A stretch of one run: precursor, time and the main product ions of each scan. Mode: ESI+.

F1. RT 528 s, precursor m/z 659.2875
85.098 7
122.100 7
129.093 6
151.143 6
181.139 6
212.235 6
240.055 7
266.259 6
297.142 6
317.968 7
335.245 6
347.331 6
350.242 6
351.253 11
365.105 6
368.226 6
377.253 6
502.498 8
520.512 13
582.240 16
583.247 10
613.428 6
638.305 8
639.309 17
640.301 7
657.293 6
657.436 6
659.287 100

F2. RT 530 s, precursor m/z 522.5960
83.085 3
95.081 3
103.119 3
120.049 3
143.083 3
145.102 3
152.141 3
155.007 5
172.958 3
184.071 3
189.125 3
233.190 3
260.838 3
264.265 4
270.316 6
270.947 3
282.323 3
325.244 3
335.195 3
423.274 3
441.756 3
463.240 3
494.343 3
499.528 3
504.509 3
506.525 3
520.423 3
522.597 100

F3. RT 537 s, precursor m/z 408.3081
93.072 47
94.024 49
95.081 41
101.069 45
105.066 43
123.063 66
125.002 52
128.112 38
149.138 54
165.119 44
178.116 76
179.122 41
182.084 68
184.072 88
188.145 46
192.130 40
193.162 43
195.099 49
237.141 48
245.220 40
250.181 100
265.112 39
266.207 52
268.994 48
294.199 43
325.208 41
392.299 52
406.310 48

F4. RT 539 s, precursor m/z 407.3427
94.021 8
115.051 7
125.071 7
135.051 8
136.074 7
137.096 6
139.990 7
140.072 7
145.102 7
169.078 7
170.881 8
177.129 8
181.096 8
182.082 15
184.071 17
185.078 7
224.760 6
226.186 6
231.098 8
244.060 8
248.170 7
248.255 7
255.212 7
264.230 8
282.197 8
405.304 12
405.420 8
407.343 100

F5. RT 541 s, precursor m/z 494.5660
85.100 4
95.056 5
104.060 5
108.091 5
137.038 5
137.089 4
140.076 4
178.123 4
184.075 4
208.080 5
211.130 4
223.112 5
242.275 11
254.287 8
263.190 5
264.281 4
269.301 4
283.290 4
287.305 4
290.251 4
308.303 6
364.350 5
396.088 4
414.317 5
439.420 4
456.687 5
465.347 5
494.566 100

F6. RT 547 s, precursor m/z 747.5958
101.067 2
107.106 2
171.102 2
174.920 3
184.073 100
185.076 9
186.077 3
204.090 3
219.104 2
265.243 3
307.297 2
308.300 5
339.309 2
353.154 2
401.269 2
408.319 2
482.326 2
603.539 8
604.543 7
605.553 13
606.558 12
747.603 4

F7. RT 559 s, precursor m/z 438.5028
81.068 10
91.052 6
97.098 6
111.080 6
121.097 7
123.118 7
128.076 7
135.081 6
163.108 9
175.148 8
184.072 8
186.222 6
193.085 8
214.245 8
242.290 7
267.263 6
279.153 7
301.244 6
314.141 6
320.305 6
333.306 6
354.196 7
356.163 7
368.204 6
369.261 8
372.339 6
381.042 7
438.502 100

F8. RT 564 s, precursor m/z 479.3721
85.103 41
125.071 45
135.113 46
140.063 37
156.110 43
189.087 44
207.175 39
242.290 52
253.760 39
254.257 43
254.288 61
257.115 36
282.314 41
286.309 36
299.209 36
308.223 46
359.322 37
413.295 52
423.357 42
432.316 39
458.448 37
460.989 67
464.525 100
464.979 37
465.451 46
477.223 51
477.324 65
479.376 57

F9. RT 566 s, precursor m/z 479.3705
93.066 66
107.079 66
112.090 85
135.134 66
138.124 67
141.131 75
149.024 76
159.019 85
189.128 67
211.087 88
212.090 71
236.199 68
254.284 82
256.293 69
258.278 71
258.308 86
273.118 100
274.035 69
281.699 69
282.166 78
401.196 81
418.298 67
420.350 71
431.311 98
464.517 87
474.010 75
474.356 74
477.409 72

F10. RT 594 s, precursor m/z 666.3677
95.083 8
97.104 10
115.090 9
137.094 9
197.131 9
264.265 15
271.208 14
273.181 8
279.115 20
296.218 9
335.178 48
336.180 10
353.303 10
453.125 11
481.434 9
509.190 79
510.196 12
512.203 9
536.580 9
565.245 28
566.249 10
621.310 100
622.312 45
623.318 14
643.289 9
662.759 10
663.434 10
664.480 15

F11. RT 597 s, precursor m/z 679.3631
111.115 15
142.103 14
184.074 24
185.069 17
185.139 16
207.117 14
215.142 25
223.051 28
243.173 18
271.205 54
279.114 45
281.128 21
292.306 18
335.178 35
336.183 14
453.123 38
509.186 100
510.189 35
511.188 14
537.487 42
538.520 17
565.247 74
566.247 54
621.312 83
622.312 51
623.320 16
643.286 64
676.562 15

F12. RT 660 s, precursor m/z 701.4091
86.988 14
99.076 12
117.088 12
123.117 13
144.077 15
149.131 11
174.132 12
184.071 100
185.088 12
186.065 13
207.999 18
221.139 16
252.274 14
279.265 12
325.275 24
337.275 21
339.291 32
350.186 12
364.262 16
438.308 11
536.568 11
545.531 15
563.506 14
605.557 18
606.557 12
663.516 12
686.446 11
701.407 48

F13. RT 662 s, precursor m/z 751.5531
86.094 14
89.104 13
125.017 16
164.016 13
165.166 13
170.160 13
179.119 12
184.073 100
185.080 12
197.114 15
361.274 15
387.295 21
388.290 11
391.092 13
392.292 24
495.270 45
551.328 40
552.341 17
573.483 14
607.386 79
608.393 25
609.397 13
613.399 13
663.456 44
664.450 36
665.474 15
697.465 15
747.492 26

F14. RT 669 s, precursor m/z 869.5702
56.896 6
118.084 8
149.070 7
150.067 13
163.119 7
165.114 11
166.095 7
184.072 6
204.126 6
205.107 11
205.131 7
207.123 100
207.154 6
208.122 21
209.110 13
209.154 7
210.097 6
211.073 6
261.224 7
359.216 7
417.455 7
505.362 6
520.216 6
522.512 6
551.334 6
651.376 6
705.523 6
814.613 6

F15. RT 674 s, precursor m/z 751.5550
86.097 40
130.150 18
133.104 15
163.907 15
184.074 100
185.070 18
186.101 16
265.252 16
279.263 17
287.234 16
361.280 23
361.292 26
363.290 16
486.115 16
496.172 18
496.385 16
551.340 35
552.357 15
605.553 16
607.386 30
611.534 15
613.551 20
630.558 15
653.565 15
663.461 39
664.452 17
748.635 15
749.642 23

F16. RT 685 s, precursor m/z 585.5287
123.115 8
124.082 9
132.039 9
132.100 9
137.134 13
163.075 10
174.129 11
179.175 9
254.283 8
273.295 9
296.227 8
300.309 9
307.308 34
308.294 100
308.333 9
309.294 16
311.292 15
325.321 44
403.404 9
408.121 9
507.077 9
522.574 10
536.967 9
582.520 14
582.575 19
582.618 12
583.573 11
585.531 38

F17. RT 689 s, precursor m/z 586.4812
97.096 8
123.111 5
132.099 9
150.133 5
179.048 5
224.126 5
231.171 5
254.254 6
258.273 5
272.701 5
286.309 6
292.763 5
299.328 5
307.313 16
308.295 100
309.294 13
325.322 40
326.326 8
334.203 5
346.207 5
353.352 5
444.352 8
447.420 5
464.277 5
539.173 5
583.581 5
584.609 13
586.482 61

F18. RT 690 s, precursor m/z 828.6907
89.058 14
109.847 14
124.993 14
133.083 14
163.148 15
184.073 100
185.077 23
252.269 37
257.246 16
264.269 56
265.271 25
282.277 25
283.297 14
291.224 15
313.230 18
318.345 14
432.304 14
480.325 24
618.629 21
630.618 46
631.619 42
632.628 18
648.635 44
649.614 15
689.652 26
810.685 34
811.687 14
826.746 15

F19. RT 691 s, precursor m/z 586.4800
107.079 3
132.014 4
132.105 3
133.110 3
137.128 3
178.038 4
207.117 3
217.764 3
270.274 3
282.279 3
283.268 4
304.266 3
307.311 11
308.132 4
308.163 4
308.294 53
308.331 9
309.301 9
311.129 3
312.322 3
325.322 26
334.275 3
336.346 4
375.287 3
390.416 4
399.327 3
583.581 5
586.482 100

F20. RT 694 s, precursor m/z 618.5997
73.027 15
97.060 15
100.074 15
109.096 14
124.086 24
138.056 15
147.115 23
161.129 13
184.107 14
186.133 14
227.060 14
307.306 18
308.294 45
310.301 15
325.321 21
335.339 16
336.326 100
336.393 13
337.277 13
337.330 20
341.293 15
353.355 39
353.426 21
362.307 13
557.450 17
615.592 19
616.564 18
618.596 34

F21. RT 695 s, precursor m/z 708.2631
101.065 8
184.070 19
221.153 9
248.176 11
255.161 12
309.315 10
324.209 11
335.256 11
353.209 9
473.400 10
590.568 16
607.395 10
607.559 12
609.394 11
663.448 39
664.449 11
667.238 100
668.243 26
669.235 37
670.241 18
685.244 9
687.249 11
702.505 10
705.522 13
705.598 16
706.531 30
706.565 11
708.264 30

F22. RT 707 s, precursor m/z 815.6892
97.889 6
116.070 7
124.998 6
137.848 6
146.961 8
167.082 6
183.848 6
184.072 100
185.076 10
186.071 6
264.270 13
265.271 8
282.283 6
327.290 6
435.184 7
457.295 6
506.357 6
616.609 13
617.610 7
634.609 8
635.620 11
656.632 6
657.653 6
673.547 7
752.533 6
760.589 8
796.668 9
815.679 10

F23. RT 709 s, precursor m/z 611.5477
81.068 12
97.099 11
111.077 9
121.101 11
135.117 11
152.119 12
167.960 12
179.180 10
203.177 9
217.131 11
231.099 11
254.285 10
258.222 12
259.203 11
278.222 11
283.206 10
291.240 11
297.310 10
299.305 14
326.231 10
343.224 10
359.174 10
361.355 13
373.221 10
534.387 11
552.594 10
569.510 11
611.547 100

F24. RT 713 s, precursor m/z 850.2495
149.043 31
149.964 16
173.130 17
184.072 53
204.184 14
221.124 18
222.091 14
223.067 21
224.060 14
237.990 16
281.052 15
282.059 14
299.060 23
341.019 31
355.070 100
356.078 26
357.068 31
358.142 14
359.025 34
371.105 73
372.102 19
373.088 17
373.244 13
430.089 19
445.120 44
639.577 14
727.624 13
845.640 17

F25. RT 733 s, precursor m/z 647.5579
95.086 9
99.114 7
139.077 10
165.161 8
196.172 8
217.196 7
252.271 21
264.268 100
265.271 9
279.193 7
282.278 12
310.302 7
316.298 7
331.346 7
336.333 7
336.373 7
339.252 7
345.198 7
395.373 7
443.414 7
557.752 7
586.516 10
587.503 15
588.540 11
600.550 10
644.520 9
645.521 24
647.549 23

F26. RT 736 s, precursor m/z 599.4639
79.048 10
85.023 10
101.071 11
111.111 10
124.083 10
139.044 12
149.094 12
202.144 11
229.156 11
235.940 11
268.299 16
298.284 10
311.299 18
312.319 10
324.252 10
371.254 10
382.312 10
418.410 10
443.497 11
458.499 10
459.500 16
474.309 10
493.562 12
543.483 10
596.600 11
597.328 18
597.630 13
599.464 100

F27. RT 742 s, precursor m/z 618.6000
95.083 16
109.102 15
124.086 16
166.139 15
203.895 16
220.947 15
252.268 24
264.266 20
271.226 23
282.280 16
306.281 22
307.311 31
308.299 57
326.325 15
335.057 17
336.327 100
337.266 17
342.316 15
350.235 16
353.355 30
427.658 18
517.464 17
523.227 16
559.515 16
614.917 16
615.491 19
615.590 15
618.604 35

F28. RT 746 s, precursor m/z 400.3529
97.062 16
98.987 16
101.066 17
117.064 13
125.080 12
139.112 14
146.093 12
155.108 19
155.150 12
165.125 15
169.075 13
172.128 23
177.090 12
189.125 14
227.102 12
232.217 13
243.136 12
245.039 12
256.214 12
279.269 13
295.356 12
296.297 17
308.271 16
309.340 16
311.294 19
335.254 13
370.307 13
400.356 100

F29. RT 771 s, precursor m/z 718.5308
86.093 9
97.099 11
123.117 7
124.083 11
125.001 6
135.115 7
152.077 7
155.184 8
184.073 100
191.082 9
221.177 7
257.219 7
282.259 7
297.241 7
309.294 9
323.307 7
339.286 7
347.171 7
369.348 6
383.311 7
575.498 10
576.526 7
577.515 32
578.519 12
579.527 8
605.546 12
616.394 7
670.584 7

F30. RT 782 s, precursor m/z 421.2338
85.927 56
102.087 78
107.083 64
111.114 63
123.115 60
146.978 71
162.130 68
165.148 93
172.141 57
172.167 92
173.147 71
177.161 66
185.096 61
200.202 100
207.143 64
228.228 98
229.240 69
251.101 69
270.274 60
284.294 57
298.319 63
318.312 68
322.143 64
323.275 67
369.857 69
401.264 66
419.350 64
421.233 64

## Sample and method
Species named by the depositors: Pseudomonas aeruginosa group
MS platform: maXis
Material: sputum culture in artificial CF medium
Health: cystic fibrosis
Setting: pH 7
Dataset: WinCF pH Experiments
